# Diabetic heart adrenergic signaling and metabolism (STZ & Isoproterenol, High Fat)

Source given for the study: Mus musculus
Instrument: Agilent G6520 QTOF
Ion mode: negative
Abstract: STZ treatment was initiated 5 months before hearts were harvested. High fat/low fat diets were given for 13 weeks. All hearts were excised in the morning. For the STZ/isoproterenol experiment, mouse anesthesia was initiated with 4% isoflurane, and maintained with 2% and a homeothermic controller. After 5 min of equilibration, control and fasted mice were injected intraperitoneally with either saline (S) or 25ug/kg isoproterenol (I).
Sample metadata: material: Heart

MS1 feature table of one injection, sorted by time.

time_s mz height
789 421.234 7.3e2
789 391.263 6.9e2
790 505.276 1.1e3
791 161.843 1.4e3
791 432.266 1.0e3
792 402.138 9.4e2
792 486.250 8.1e2
793 259.981 9.5e2
793 504.282 8.5e2
793 699.373 7.2e2
794 283.265 9.5e2
794 288.068 7.6e2
794 253.019 6.9e2
795 172.832 1.2e3
795 529.287 1.2e3
795 310.902 1.1e3
795 248.045 8.5e2
795 505.269 7.6e2
795 285.098 7.1e2
796 132.869 1.4e3
796 364.891 1.2e3
796 582.372 8.0e2
797 209.936 1.1e3
797 408.283 9.3e2
797 317.099 8.7e2
797 530.319 8.3e2
797 390.132 7.3e2
797 444.137 6.9e2
798 331.106 9.1e2
799 263.008 9.1e2
800 389.129 8.1e2
800 341.033 8.0e2
800 671.333 7.9e2
801 519.113 1.2e3
801 297.824 1.1e3
801 491.273 9.6e2
801 196.994 7.1e2
801 450.300 6.9e2
802 444.243 1.3e3
802 491.267 1.1e3
